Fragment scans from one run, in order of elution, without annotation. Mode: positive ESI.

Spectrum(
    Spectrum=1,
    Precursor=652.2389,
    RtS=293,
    m_z=[51.0340, 169.9692, 234.9640, 319.3045, 405.9406, 412.9475, 422.1109, 485.6942, 499.2480, 537.1454, 564.5900, 570.0630, 622.1436, 631.3970],
    y=[20, 20, 20, 20, 20, 20, 100, 20, 20, 40, 20, 20, 40, 60]
)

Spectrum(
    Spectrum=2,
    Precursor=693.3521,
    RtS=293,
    m_z=[109.8675, 160.0449, 191.1093, 213.1393, 268.7868, 329.2067, 372.1363, 385.9034, 418.2334, 422.1051, 475.2698, 503.2439, 512.1038, 693.3565],
    y=[11, 11, 11, 11, 11, 11, 11, 11, 11, 11, 23, 23, 23, 100]
)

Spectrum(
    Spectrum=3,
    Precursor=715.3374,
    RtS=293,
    m_z=[46.9073, 66.9904, 129.1099, 167.1102, 223.9229, 263.9336, 279.2011, 367.0677, 405.0096, 412.3081, 503.2628, 603.1480, 693.3565, 715.3354],
    y=[3, 3, 3, 3, 7, 3, 3, 3, 3, 3, 7, 7, 7, 100]
)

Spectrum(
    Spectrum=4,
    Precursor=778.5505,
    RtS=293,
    m_z=[70.0697, 101.0641, 116.0734, 138.0504, 304.7629, 351.9412, 364.1118, 576.1154, 607.4319, 651.4960, 663.4886, 688.1042, 715.3392, 764.3732],
    y=[10, 10, 100, 10, 10, 10, 10, 10, 10, 10, 20, 10, 50, 20]
)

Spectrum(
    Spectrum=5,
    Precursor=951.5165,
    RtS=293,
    m_z=[168.7986, 187.9691, 206.0126, 226.0625, 239.0901, 241.9518, 248.9289, 345.1015, 350.1796, 483.4946, 663.4778, 683.3716, 864.1290, 951.5141],
    y=[16, 16, 16, 16, 16, 16, 16, 16, 32, 32, 32, 32, 32, 100]
)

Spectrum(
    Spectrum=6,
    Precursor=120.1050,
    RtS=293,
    m_z=[43.0209, 44.0520, 58.0657, 59.0746, 60.0834, 74.0999, 77.0404, 91.0578, 102.0938, 103.0588, 120.1066],
    y=[15, 5, 97, 57, 12, 3, 7, 4, 100, 9, 4]
)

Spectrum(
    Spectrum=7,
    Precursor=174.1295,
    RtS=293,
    m_z=[43.0191, 44.0492, 45.0378, 46.0651, 57.0443, 58.0657, 69.0348, 70.0662, 71.0625, 86.0630, 87.0463, 88.0852, 101.0160, 102.0924],
    y=[12, 5, 9, 62, 7, 9, 9, 41, 87, 12, 100, 7, 15, 12]
)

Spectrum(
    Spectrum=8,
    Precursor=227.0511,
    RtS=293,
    m_z=[55.0538, 57.0358, 70.0697, 71.0649, 84.0463, 86.0657, 87.0489, 101.0188, 102.9732, 108.0558, 112.0570, 116.0734, 124.0098, 126.0322],
    y=[20, 20, 40, 40, 40, 20, 40, 20, 20, 20, 100, 20, 20, 20]
)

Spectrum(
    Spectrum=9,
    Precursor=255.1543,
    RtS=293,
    m_z=[56.9690, 70.0662, 72.0815, 98.9797, 105.9985, 110.0738, 136.0121, 152.0074, 154.0205, 156.0837, 168.0417, 172.0367, 172.9429, 214.0451],
    y=[8, 79, 11, 100, 8, 60, 24, 5, 14, 8, 8, 5, 8, 27]
)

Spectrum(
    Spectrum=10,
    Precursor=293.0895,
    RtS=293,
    m_z=[70.0650, 72.0862, 83.0623, 98.9783, 101.0683, 110.0738, 138.0008, 154.0588, 156.0854, 170.0553, 172.0883, 178.0215, 189.1367, 214.0451],
    y=[25, 25, 25, 100, 50, 50, 25, 25, 25, 25, 50, 25, 25, 50]
)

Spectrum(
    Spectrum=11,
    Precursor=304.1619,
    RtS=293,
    m_z=[70.0662, 84.0463, 116.0749, 130.0538],
    y=[38, 3, 100, 13]
)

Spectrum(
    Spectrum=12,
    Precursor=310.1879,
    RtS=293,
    m_z=[70.0662, 98.0604, 116.0734, 122.0721, 123.0788, 126.0574, 130.0554, 154.0222, 170.0663, 171.0721, 188.0790, 189.0845, 213.1311, 269.0887],
    y=[100, 11, 51, 30, 18, 11, 6, 17, 35, 48, 18, 19, 72, 20]
)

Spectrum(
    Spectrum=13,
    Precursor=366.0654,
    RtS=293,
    m_z=[70.0662, 116.0734, 122.0752, 123.0804, 126.0606, 140.0522, 154.0222, 156.0837, 170.0645, 171.0703, 188.0790, 189.0825, 213.1331, 269.0934],
    y=[100, 90, 6, 6, 6, 6, 16, 6, 9, 16, 9, 9, 13, 13]
)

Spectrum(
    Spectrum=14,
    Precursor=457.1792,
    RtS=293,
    m_z=[68.9286, 70.0650, 75.8779, 96.9959, 116.0719, 160.0485, 183.0537, 201.0943, 213.0511, 227.0441, 280.1106, 298.1189, 312.1279, 342.1108],
    y=[12, 12, 12, 12, 24, 12, 68, 12, 12, 24, 24, 100, 24, 66]
)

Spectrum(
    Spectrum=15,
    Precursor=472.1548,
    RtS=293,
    m_z=[116.0749, 138.0520, 173.1629, 283.8866, 291.0683, 309.0270, 339.0737, 341.1056, 342.1057, 345.6735, 357.0879, 412.1483, 415.1037, 418.8372],
    y=[30, 10, 10, 10, 10, 10, 10, 10, 20, 10, 100, 10, 10, 10]
)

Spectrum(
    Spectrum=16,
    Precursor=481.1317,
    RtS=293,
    m_z=[70.0674, 116.0749],
    y=[7, 100]
)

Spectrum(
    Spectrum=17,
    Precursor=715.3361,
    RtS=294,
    m_z=[70.0697, 88.9261, 116.0719, 120.0850, 201.0843, 214.2240, 227.0589, 242.7832, 291.7137, 308.9752, 412.9504, 432.6981, 480.0552, 715.3317],
    y=[5, 5, 24, 5, 5, 5, 5, 5, 5, 5, 5, 5, 5, 100]
)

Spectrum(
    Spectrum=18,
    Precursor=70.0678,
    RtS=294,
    m_z=[41.0412, 42.0366, 43.0559, 44.0530, 51.0249, 53.0432, 54.0355, 68.0516, 70.0673],
    y=[7, 2, 11, 2, 1, 1, 2, 9, 100]
)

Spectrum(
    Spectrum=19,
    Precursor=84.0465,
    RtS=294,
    m_z=[41.0403, 41.9282, 42.0348, 42.9085, 43.0181, 44.0502, 45.9278, 50.0160, 54.0056, 55.0172, 56.0499, 68.0539, 70.0673, 84.0463],
    y=[51, 9, 100, 9, 20, 9, 9, 9, 9, 9, 87, 10, 56, 31]
)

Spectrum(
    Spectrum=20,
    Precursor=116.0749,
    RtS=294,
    m_z=[70.0673],
    y=[100]
)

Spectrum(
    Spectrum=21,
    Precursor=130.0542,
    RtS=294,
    m_z=[70.0673],
    y=[100]
)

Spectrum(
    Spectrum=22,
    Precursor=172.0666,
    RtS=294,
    m_z=[40.9395, 41.0403, 42.0266, 56.0509, 58.0700, 67.0559, 70.0708, 84.0437, 102.0554, 119.0706, 126.8918, 130.0553, 140.0738, 141.0485],
    y=[8, 8, 10, 10, 20, 10, 10, 100, 10, 10, 10, 10, 10, 10]
)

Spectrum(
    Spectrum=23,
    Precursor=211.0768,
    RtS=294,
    m_z=[55.9657, 56.9668, 59.0702, 60.0452, 61.9750, 69.0639, 82.0726, 84.0476, 95.0719, 100.0282, 101.0753, 102.0554, 108.0455, 130.0537],
    y=[10, 10, 10, 20, 10, 10, 10, 100, 10, 10, 10, 10, 10, 50]
)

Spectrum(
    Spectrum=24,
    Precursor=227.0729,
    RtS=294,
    m_z=[69.0383, 70.0650, 83.0508, 84.0476, 84.9972, 86.0786, 103.0145, 106.0433, 112.0539, 116.0794, 126.0621, 130.0553, 137.0728, 138.0701],
    y=[13, 26, 13, 39, 26, 13, 13, 13, 100, 13, 13, 26, 13, 26]
)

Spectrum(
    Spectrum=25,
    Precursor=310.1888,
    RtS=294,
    m_z=[70.0661, 81.0471, 98.0618, 116.0733, 122.0751, 123.0772, 126.0573, 154.0239, 170.0662, 171.0720, 188.0808, 189.0805, 213.1310, 269.0932],
    y=[100, 4, 12, 18, 20, 24, 16, 11, 31, 37, 16, 20, 80, 10]
)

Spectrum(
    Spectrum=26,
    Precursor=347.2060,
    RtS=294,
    m_z=[70.0685, 86.0982, 115.0505, 116.0733, 120.0695, 123.0819, 143.1190, 170.0680, 171.0720, 188.0808, 213.1310, 287.1421],
    y=[8, 100, 4, 4, 6, 6, 4, 10, 6, 4, 10, 4]
)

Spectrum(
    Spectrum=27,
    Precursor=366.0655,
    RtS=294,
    m_z=[70.0673, 86.0982, 116.0748],
    y=[42, 6, 100]
)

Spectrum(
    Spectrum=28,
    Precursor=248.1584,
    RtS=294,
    m_z=[56.9658, 70.0673, 70.8861, 85.0322, 85.9288, 103.0445, 110.0384, 142.0082, 146.9235, 158.0721, 160.0857, 187.9960, 189.0747, 198.1634],
    y=[25, 25, 25, 100, 25, 50, 25, 25, 25, 21, 21, 25, 50, 25]
)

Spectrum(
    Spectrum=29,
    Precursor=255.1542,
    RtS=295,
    m_z=[56.9658, 70.0661, 72.0838, 83.0648, 93.0465, 98.9782, 105.9999, 110.0738, 136.0120, 154.0204, 156.0801, 164.1223, 168.0361, 214.0429],
    y=[11, 44, 11, 11, 11, 92, 17, 100, 17, 39, 17, 11, 23, 29]
)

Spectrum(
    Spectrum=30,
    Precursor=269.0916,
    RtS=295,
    m_z=[56.9690, 70.0685, 98.9754, 109.0837, 110.0767, 122.0751, 124.0880, 136.0120, 152.0056, 154.0204, 156.0888, 172.0347, 206.1194, 269.0886],
    y=[14, 27, 14, 14, 100, 14, 14, 27, 14, 58, 14, 14, 14, 27]
)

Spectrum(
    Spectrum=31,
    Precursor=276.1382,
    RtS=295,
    m_z=[56.0520, 58.9946, 67.0594, 86.0095, 97.0097, 98.9796, 110.0752, 132.0196, 136.1152, 151.0644, 154.1285, 156.0379, 212.1145, 230.1248],
    y=[40, 40, 20, 60, 40, 100, 40, 60, 40, 40, 40, 40, 80, 40]
)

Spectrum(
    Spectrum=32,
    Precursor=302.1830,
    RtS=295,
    m_z=[70.0661, 72.0814, 86.0956, 104.1100, 116.0733, 147.9866, 166.0635, 169.1383, 172.9447, 184.0780, 185.0823, 186.0855, 197.1439, 220.0450],
    y=[100, 9, 6, 9, 6, 6, 9, 35, 6, 9, 6, 6, 9, 9]
)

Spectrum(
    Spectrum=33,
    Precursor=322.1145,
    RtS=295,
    m_z=[43.0163, 70.0638, 72.0814, 75.9428, 86.0995, 102.0568, 104.1100, 116.0748, 117.0550, 118.0851, 120.0788, 130.0521, 146.9848, 263.0346],
    y=[20, 40, 60, 20, 40, 60, 40, 20, 40, 20, 20, 40, 100, 100]
)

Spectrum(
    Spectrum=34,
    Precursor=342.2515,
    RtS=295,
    m_z=[70.0673, 110.0634, 116.0839, 124.0786, 142.0986, 164.0539, 183.0517, 209.1672, 225.0135, 227.1096, 271.0934, 283.1789, 285.0408, 342.2510],
    y=[50, 25, 25, 25, 25, 25, 25, 25, 25, 25, 50, 100, 50, 100]
)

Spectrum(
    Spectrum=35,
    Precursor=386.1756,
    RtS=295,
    m_z=[50.9677, 64.9732, 108.9384, 116.0733, 138.9980, 147.0513, 153.9960, 176.0580, 194.0991, 209.1713, 253.0321, 268.8604, 269.0932, 271.1072],
    y=[14, 14, 14, 29, 14, 14, 14, 14, 14, 14, 14, 14, 100, 71]
)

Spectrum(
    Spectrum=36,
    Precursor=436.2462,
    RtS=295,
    m_z=[40.9377, 60.0452, 74.0588, 84.0514, 98.0590, 116.0733, 126.0573, 132.1068, 138.0569, 144.0688, 186.0893, 187.1453, 204.0947, 233.1621],
    y=[20, 40, 60, 20, 20, 40, 100, 20, 20, 40, 60, 40, 80, 40]
)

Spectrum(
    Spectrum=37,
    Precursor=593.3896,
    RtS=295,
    m_z=[98.8986, 116.0703, 126.0368, 126.9726, 138.0552, 151.0558, 169.0999, 179.7883, 213.1330, 268.1810, 337.3341, 353.2684, 381.2626, 478.1415],
    y=[12, 12, 12, 12, 12, 12, 12, 12, 100, 24, 24, 24, 36, 24]
)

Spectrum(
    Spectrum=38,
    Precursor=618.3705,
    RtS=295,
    m_z=[58.9968, 77.9472, 135.9038, 163.9604, 182.0965, 184.0723, 194.9871, 346.2771, 382.2291, 387.2931, 400.2465, 471.3040, 481.3027, 499.3136],
    y=[17, 17, 17, 17, 17, 17, 17, 33, 33, 33, 33, 33, 50, 100]
)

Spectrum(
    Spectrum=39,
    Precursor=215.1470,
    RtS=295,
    m_z=[40.9611, 42.0348, 58.0689, 60.0834, 70.0685, 72.0850, 98.0673, 98.9796, 99.9832, 112.0807, 114.0652, 128.0771, 154.9444, 215.1484],
    y=[10, 5, 5, 5, 16, 100, 16, 21, 10, 21, 10, 10, 10, 26]
)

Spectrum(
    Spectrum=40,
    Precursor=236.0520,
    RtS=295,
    m_z=[56.9658, 72.0862, 75.8779, 84.0811, 84.9609, 86.1047, 100.9072, 105.9984, 112.0331, 120.0788, 124.1146, 136.0136, 153.8687, 154.0169],
    y=[100, 33, 33, 33, 33, 33, 33, 67, 33, 33, 33, 67, 67, 67]
)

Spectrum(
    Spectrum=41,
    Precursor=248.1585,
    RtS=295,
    m_z=[55.9636, 57.0358, 59.0670, 72.0814, 81.9975, 85.0309, 86.9623, 98.9782, 103.0388, 109.0631, 114.0577, 116.0703, 126.9599, 146.9269],
    y=[10, 21, 10, 10, 21, 100, 21, 21, 52, 10, 21, 10, 10, 21]
)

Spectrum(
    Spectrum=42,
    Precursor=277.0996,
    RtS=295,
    m_z=[67.0559, 69.9380, 70.0720, 78.9842, 98.9754, 103.9108, 110.0678, 111.0816, 112.1149, 127.0375, 129.0268, 134.9405, 142.0416, 154.0326],
    y=[25, 25, 25, 25, 100, 25, 25, 25, 25, 25, 50, 25, 25, 25]
)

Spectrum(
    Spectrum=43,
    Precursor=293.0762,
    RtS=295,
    m_z=[70.0626, 84.9791, 94.0497, 98.0993, 104.9808, 116.0460, 119.0890, 144.1110, 145.9965, 163.0779, 213.1535, 229.0856, 247.1227, 259.8510],
    y=[33, 33, 33, 100, 33, 33, 67, 33, 33, 33, 33, 33, 67, 33]
)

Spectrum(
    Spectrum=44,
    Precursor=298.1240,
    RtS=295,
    m_z=[56.9679, 61.0096, 89.0652, 98.9768, 116.0703, 120.0803, 124.0551, 136.0677, 156.0414, 166.0798, 193.1136, 239.1290, 256.9751, 268.0107],
    y=[5, 5, 5, 16, 5, 5, 5, 10, 16, 100, 16, 10, 16, 10]
)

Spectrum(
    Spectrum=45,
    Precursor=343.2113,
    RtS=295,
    m_z=[70.0685, 72.0862, 86.0982, 111.0579, 112.9244, 116.0718, 127.0882, 155.0861, 166.0816, 172.9557, 212.0961, 214.9608, 226.0835, 252.1208],
    y=[100, 18, 18, 9, 9, 18, 18, 53, 18, 18, 18, 18, 18, 18]
)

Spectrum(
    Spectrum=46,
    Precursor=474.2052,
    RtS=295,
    m_z=[40.9638, 70.0673, 96.1245, 116.0733, 171.1179, 176.8700, 178.0926, 184.0475, 203.1060, 210.0319, 211.1577, 219.1348, 222.0131, 359.2100],
    y=[25, 25, 25, 100, 25, 25, 25, 25, 25, 25, 25, 25, 25, 50]
)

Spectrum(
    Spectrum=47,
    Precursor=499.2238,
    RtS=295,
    m_z=[49.9634, 50.9838, 60.0474, 70.0685, 136.0791, 169.0688, 195.0911, 213.0981, 223.1201, 251.1087, 269.0909, 330.1480, 338.1476, 358.1852],
    y=[4, 4, 11, 7, 100, 15, 7, 11, 19, 11, 11, 15, 11, 7]
)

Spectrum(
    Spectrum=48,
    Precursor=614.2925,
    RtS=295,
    m_z=[55.0422, 116.0733, 136.0791, 223.1117, 251.1109, 269.1370, 348.1861, 356.1613, 366.1982, 376.1756, 384.1686, 394.1908, 437.1879, 481.2287],
    y=[20, 40, 100, 60, 40, 40, 40, 60, 40, 60, 40, 80, 40, 40]
)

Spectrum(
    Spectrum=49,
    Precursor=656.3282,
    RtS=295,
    m_z=[107.8907, 178.1714, 183.9045, 184.0703, 201.1220, 214.1230, 225.0113, 252.9784, 253.9606, 272.7155, 310.1841, 331.0168, 439.1825, 656.3363],
    y=[10, 10, 10, 10, 10, 10, 10, 10, 10, 10, 10, 10, 10, 100]
)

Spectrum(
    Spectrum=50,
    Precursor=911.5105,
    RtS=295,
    m_z=[45.0510, 81.9504, 133.9579, 154.0308, 179.7958, 225.9779, 229.8158, 256.8624, 285.1451, 288.0859, 445.9350, 483.9795, 656.3147, 911.5138],
    y=[6, 6, 6, 6, 6, 6, 6, 6, 6, 6, 6, 6, 12, 100]
)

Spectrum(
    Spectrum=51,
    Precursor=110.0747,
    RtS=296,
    m_z=[40.0648, 44.0641, 47.0566, 49.9008, 51.0580, 54.0644, 55.0047, 56.0541, 57.0857, 58.9428, 59.8929, 65.9671, 66.8983, 69.0429],
    y=[86, 86, 86, 86, 86, 86, 86, 100, 86, 86, 86, 86, 86, 86]
)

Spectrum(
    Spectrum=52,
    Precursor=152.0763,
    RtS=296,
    m_z=[56.0519, 61.0184, 63.0082, 74.0237, 77.0416, 79.0579, 83.0597, 87.0069, 89.0241, 93.0479, 102.0454, 106.0722, 107.0748, 134.0636],
    y=[50, 7, 100, 14, 22, 7, 7, 7, 14, 7, 7, 14, 56, 22]
)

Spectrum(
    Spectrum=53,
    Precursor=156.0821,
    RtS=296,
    m_z=[44.0315, 46.9756, 56.9721, 63.0070, 70.9595, 72.0814, 72.9383, 81.0471, 82.0560, 83.0623, 85.0815, 93.0520, 95.0637, 110.0723],
    y=[6, 6, 12, 12, 12, 31, 12, 12, 12, 98, 12, 19, 19, 100]
)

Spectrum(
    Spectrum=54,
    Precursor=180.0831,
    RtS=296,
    m_z=[42.0338, 45.0331, 56.9658, 61.0282, 68.0504, 73.8871, 83.0635, 106.0679, 107.8848, 108.0864, 110.0767, 119.0522, 123.8454, 135.1675],
    y=[14, 42, 100, 14, 14, 14, 28, 14, 14, 14, 28, 14, 14, 14]
)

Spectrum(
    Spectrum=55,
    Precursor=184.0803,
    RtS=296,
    m_z=[56.0509, 71.0755, 81.0458, 82.9982, 86.1021, 93.0479, 95.0623, 98.9880, 101.0117, 110.0723, 111.0046, 119.0522, 121.0571, 125.0039],
    y=[9, 12, 9, 47, 18, 20, 15, 15, 24, 100, 43, 9, 12, 21]
)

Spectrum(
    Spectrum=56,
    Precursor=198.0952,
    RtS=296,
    m_z=[70.0673, 83.0623, 93.0465, 95.0609, 98.9768, 110.0737, 156.0835],
    y=[4, 10, 5, 5, 18, 100, 4]
)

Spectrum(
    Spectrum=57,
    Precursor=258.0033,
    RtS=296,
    m_z=[68.0539, 70.0685, 72.0456, 74.0043, 77.0391, 86.0617, 90.1241, 95.0568, 97.0014, 98.9796, 110.0752, 155.0354, 213.9976, 226.0265],
    y=[19, 29, 19, 10, 10, 48, 10, 10, 10, 100, 80, 19, 19, 19]
)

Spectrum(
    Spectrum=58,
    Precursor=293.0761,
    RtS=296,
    m_z=[42.9278, 65.9990, 72.0814, 84.0476, 85.0322, 93.0736, 98.9782, 112.9259, 118.0851, 122.0767, 130.0601, 140.0405, 176.8850, 271.7625],
    y=[33, 67, 33, 33, 33, 33, 33, 33, 33, 67, 33, 33, 100, 67]
)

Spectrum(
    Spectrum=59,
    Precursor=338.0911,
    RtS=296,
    m_z=[40.9530, 45.0237, 57.9511, 84.0450, 86.0969, 94.9267, 96.0239, 100.9580, 104.1072, 111.8844, 116.0763, 128.1408, 154.0866, 279.0037],
    y=[8, 8, 8, 8, 42, 8, 8, 8, 100, 8, 8, 8, 8, 17]
)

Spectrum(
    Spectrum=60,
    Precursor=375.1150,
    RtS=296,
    m_z=[70.0673, 86.0643, 104.1115, 116.0703, 141.1253, 143.0871, 159.8333, 160.9083, 171.0683, 176.8794, 187.8149, 196.7671, 257.0201, 360.7138],
    y=[100, 100, 100, 100, 50, 50, 100, 50, 50, 50, 50, 50, 100, 100]
)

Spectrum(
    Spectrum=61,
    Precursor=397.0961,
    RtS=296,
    m_z=[40.9611, 70.0638, 85.0283, 100.0830, 108.1156, 118.0866, 131.8323, 176.8924, 177.9576, 185.1014, 213.1391, 218.9768, 220.7522, 222.1283],
    y=[100, 100, 50, 50, 50, 100, 50, 50, 50, 50, 50, 50, 50, 50]
)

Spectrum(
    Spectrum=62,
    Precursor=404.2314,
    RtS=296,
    m_z=[42.9748, 56.0572, 74.9236, 86.0969, 106.0607, 116.0733, 129.0683, 141.0702, 143.1190, 151.9068, 186.0970, 200.1506, 228.1421, 404.2291],
    y=[18, 18, 18, 100, 18, 18, 18, 18, 37, 18, 37, 37, 37, 73]
)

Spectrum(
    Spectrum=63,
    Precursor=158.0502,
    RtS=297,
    m_z=[40.9583, 42.0338, 44.9793, 47.0074, 47.9632, 48.9198, 49.9762, 52.9327, 54.0840, 70.0696, 71.0755, 72.0921, 84.0475, 98.9753],
    y=[50, 43, 43, 43, 43, 43, 43, 43, 43, 100, 100, 50, 50, 100]
)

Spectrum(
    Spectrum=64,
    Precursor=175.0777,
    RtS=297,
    m_z=[41.0393, 56.0498, 60.0561, 70.0660, 84.0449, 116.0717, 130.0552],
    y=[6, 6, 4, 43, 100, 4, 4]
)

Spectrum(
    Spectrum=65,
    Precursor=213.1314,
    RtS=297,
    m_z=[70.0649, 84.0501, 98.0630, 116.0762],
    y=[100, 5, 3, 7]
)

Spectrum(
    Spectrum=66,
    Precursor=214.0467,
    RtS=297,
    m_z=[54.9869, 56.9721, 59.0853, 70.0660, 71.0707, 77.0391, 82.9777, 84.9544, 88.8795, 98.9767, 104.9822, 105.9983, 112.9258, 136.0118],
    y=[8, 4, 4, 65, 21, 8, 4, 4, 4, 100, 4, 4, 4, 13]
)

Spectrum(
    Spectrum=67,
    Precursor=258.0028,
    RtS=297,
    m_z=[44.0510, 54.9849, 58.9374, 70.0719, 72.0122, 81.9783, 83.0519, 86.0590, 94.0673, 94.9047, 98.9781, 101.0271, 157.0224, 158.0137],
    y=[7, 7, 7, 7, 7, 7, 7, 14, 14, 7, 100, 14, 14, 14]
)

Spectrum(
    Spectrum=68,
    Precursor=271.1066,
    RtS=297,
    m_z=[52.9511, 56.9646, 98.9781, 124.0816, 134.0619, 140.0736, 149.0741, 150.0572, 152.0747, 154.0219, 176.0969, 219.0930, 220.0885, 227.0945],
    y=[14, 14, 56, 28, 70, 28, 42, 42, 100, 28, 42, 28, 28, 28]
)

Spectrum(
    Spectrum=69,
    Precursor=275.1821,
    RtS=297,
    m_z=[46.0659, 48.9886, 70.0708, 71.0648, 72.0801, 87.0225, 88.0850, 94.9280, 98.0992, 98.9809, 115.0911, 116.0732, 132.0162, 203.1579],
    y=[50, 25, 25, 25, 50, 25, 25, 25, 50, 50, 25, 25, 50, 100]
)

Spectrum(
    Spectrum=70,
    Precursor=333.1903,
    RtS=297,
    m_z=[81.0989, 86.0955, 87.0632, 98.9753, 106.0475, 115.0549, 116.1065, 143.1205, 157.0717, 160.9010, 171.0884, 176.8904, 179.1442, 219.1242],
    y=[8, 100, 8, 4, 4, 8, 4, 8, 4, 4, 4, 4, 4, 4]
)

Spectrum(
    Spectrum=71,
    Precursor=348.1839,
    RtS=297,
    m_z=[48.9296, 86.1020, 98.9851, 100.9904, 104.0555, 112.0880, 136.0643, 146.0745, 158.0985, 174.0644, 175.1285, 176.8773, 194.8888, 348.1858],
    y=[33, 67, 67, 67, 67, 100, 100, 67, 100, 67, 67, 67, 67, 67]
)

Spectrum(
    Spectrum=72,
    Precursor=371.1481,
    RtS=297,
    m_z=[40.9601, 55.0578, 57.0729, 70.9902, 101.0695, 111.0489, 129.0554, 170.0275, 176.8754, 213.2579, 224.1750, 226.0706, 297.2866, 309.0981],
    y=[33, 33, 33, 33, 67, 100, 67, 33, 33, 33, 33, 33, 33, 33]
)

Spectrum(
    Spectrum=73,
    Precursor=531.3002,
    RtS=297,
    m_z=[74.8785, 83.0724, 86.1020, 112.9273, 131.9985, 171.0810, 176.8867, 178.8772, 203.1118, 303.1453, 366.0473, 398.2102, 411.0128, 416.2318],
    y=[25, 25, 25, 25, 25, 25, 75, 50, 50, 50, 50, 100, 50, 50]
)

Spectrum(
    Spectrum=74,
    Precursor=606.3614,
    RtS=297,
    m_z=[40.9565, 117.9598, 280.8091, 335.8151, 388.1810, 410.9387, 411.6684, 420.7513, 451.0806, 452.6998, 531.1811, 531.3625, 555.9468, 606.3610],
    y=[10, 10, 10, 10, 10, 10, 10, 19, 10, 10, 10, 10, 10, 100]
)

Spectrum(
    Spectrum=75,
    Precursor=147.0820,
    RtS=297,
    m_z=[44.0520, 56.0519, 58.0324, 64.9301, 65.0423, 79.0641, 84.0849, 86.0681, 91.0536, 95.1239, 101.0723, 104.0655, 105.9578, 119.0628],
    y=[68, 17, 34, 100, 17, 17, 51, 17, 51, 17, 34, 34, 34, 17]
)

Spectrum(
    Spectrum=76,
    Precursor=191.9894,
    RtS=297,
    m_z=[40.9682, 41.9273, 43.0208, 48.0674, 49.9872, 52.0195, 55.0151, 56.0677, 57.0527, 58.0303, 59.0496, 84.0449, 91.0550, 159.1339],
    y=[29, 29, 29, 29, 67, 29, 29, 29, 29, 29, 29, 100, 33, 33]
)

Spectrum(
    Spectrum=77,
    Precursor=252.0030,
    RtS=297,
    m_z=[43.0208, 56.9646, 59.0485, 98.9306, 101.0653, 155.1332, 157.0312, 158.9389, 162.8643, 163.0329, 175.0838, 184.1197, 192.1128, 225.1439],
    y=[100, 100, 100, 100, 100, 86, 86, 86, 86, 86, 100, 100, 100, 100]
)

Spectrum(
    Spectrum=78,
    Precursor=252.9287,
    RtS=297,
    m_z=[45.0359, 90.9973, 94.9335, 96.0706, 109.0997, 112.9452, 124.1176, 160.1264, 163.1011, 165.1464, 166.1811, 178.8848, 204.0643, 239.7899],
    y=[50, 50, 100, 50, 50, 50, 50, 43, 43, 43, 43, 50, 50, 50]
)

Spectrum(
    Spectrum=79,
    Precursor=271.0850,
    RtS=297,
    m_z=[50.0637, 75.9084, 77.0415, 98.9767, 112.8989, 134.0619, 149.0758, 150.0675, 152.0747, 163.0903, 166.0778, 175.0969, 176.0988, 219.0930],
    y=[17, 17, 17, 33, 33, 67, 33, 17, 100, 33, 17, 33, 83, 33]
)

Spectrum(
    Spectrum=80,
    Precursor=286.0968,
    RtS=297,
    m_z=[63.9026, 70.0672, 75.0452, 116.0701, 119.0521, 123.0692, 149.0741, 150.0658, 152.0782, 175.0931, 179.0897, 223.0842, 237.0990, 238.0933],
    y=[25, 50, 25, 25, 25, 75, 75, 100, 100, 50, 50, 75, 50, 50]
)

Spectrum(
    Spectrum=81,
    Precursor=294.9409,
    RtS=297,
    m_z=[40.9592, 136.9444, 150.0572, 153.9435, 176.8885, 178.8772, 178.9919, 180.8903, 182.9108, 184.8203, 190.0419, 191.0818, 223.0506, 234.8452],
    y=[20, 100, 20, 20, 20, 60, 17, 17, 17, 40, 17, 20, 20, 20]
)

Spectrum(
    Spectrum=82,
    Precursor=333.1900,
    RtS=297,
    m_z=[86.0981, 87.0553, 136.9493, 143.1138, 176.8811],
    y=[100, 5, 5, 5, 10]
)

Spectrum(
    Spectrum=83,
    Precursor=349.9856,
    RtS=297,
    m_z=[42.9195, 77.0082, 86.0955, 99.0061, 99.1180, 148.0925, 176.8698, 178.8434, 184.1693, 191.9843, 194.8809, 218.7894, 220.8460, 228.1334],
    y=[50, 50, 50, 50, 50, 50, 50, 50, 50, 100, 50, 50, 50, 50]
)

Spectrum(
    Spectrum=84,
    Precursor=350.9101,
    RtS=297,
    m_z=[74.0224, 94.9307, 136.9444, 176.8848, 191.9920, 201.1099, 208.1094, 230.1310, 234.7784, 241.1629, 252.9066, 277.2503, 287.0561, 288.9426],
    y=[33, 100, 33, 67, 33, 33, 33, 33, 33, 29, 33, 33, 33, 33]
)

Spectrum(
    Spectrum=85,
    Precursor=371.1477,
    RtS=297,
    m_z=[56.0140, 72.9814, 83.0545, 94.0060, 101.0498, 103.1014, 111.0534, 129.0554, 162.8212, 176.8885, 200.9445, 226.2312, 227.0437, 316.1700],
    y=[33, 33, 33, 33, 33, 33, 33, 67, 33, 100, 33, 29, 29, 33]
)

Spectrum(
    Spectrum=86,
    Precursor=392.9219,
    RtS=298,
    m_z=[60.8965, 66.0892, 129.8245, 136.9476, 149.0312, 176.8904, 178.8866, 196.8793, 232.9838, 233.2005, 234.2382, 305.8772, 348.8391, 376.2679],
    y=[33, 33, 33, 100, 33, 33, 33, 33, 29, 29, 29, 33, 33, 67]
)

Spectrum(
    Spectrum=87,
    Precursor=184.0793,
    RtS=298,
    m_z=[71.0767, 80.9775, 82.0535, 82.9995, 86.1008, 93.0465, 95.0637, 98.9880, 101.0159, 110.0737, 111.0120, 119.0522, 125.0023],
    y=[5, 5, 5, 18, 12, 9, 7, 9, 5, 100, 7, 5, 18]
)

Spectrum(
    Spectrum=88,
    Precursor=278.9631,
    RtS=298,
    m_z=[57.0719, 121.0354, 149.0262, 178.8755, 201.0582],
    y=[12, 3, 100, 9, 11]
)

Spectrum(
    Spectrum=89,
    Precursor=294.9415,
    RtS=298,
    m_z=[44.9011, 57.0697, 57.9533, 96.9294, 113.1320, 136.9395, 149.0279, 175.1212, 176.8831, 178.8811, 194.8850, 201.0522, 279.1022, 291.0105],
    y=[20, 20, 20, 20, 20, 20, 100, 20, 40, 60, 40, 20, 40, 20]
)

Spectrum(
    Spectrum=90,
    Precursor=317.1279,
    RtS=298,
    m_z=[98.9782, 136.9445, 147.0938, 176.8812, 178.8774, 180.0050, 210.0135, 211.1474, 216.0646, 218.8935, 219.8844, 220.9088, 256.9885, 299.2820],
    y=[20, 20, 40, 40, 100, 20, 17, 17, 17, 20, 17, 17, 20, 20]
)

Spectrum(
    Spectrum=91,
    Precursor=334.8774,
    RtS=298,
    m_z=[94.9308, 123.0460, 136.9494, 138.9450, 176.8793, 178.8774, 191.9922, 194.8830, 208.2231, 212.9278, 214.8104, 214.9608, 236.8936, 254.2115],
    y=[100, 5, 10, 10, 83, 25, 5, 5, 4, 5, 4, 4, 15, 5]
)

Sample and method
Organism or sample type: Homo sapiens
Instrument: ABI Sciex 6600 TripleTOF
Strain: MCF-7
Genotype: YEATS8 knockdown
Material: breast cancer cells
Sample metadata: sample source: MCF-7 cell; chromatography: Reversed phase; ACQUITY UPLC BEH Amide (100 x 2.1mm,1.7um)
Dataset: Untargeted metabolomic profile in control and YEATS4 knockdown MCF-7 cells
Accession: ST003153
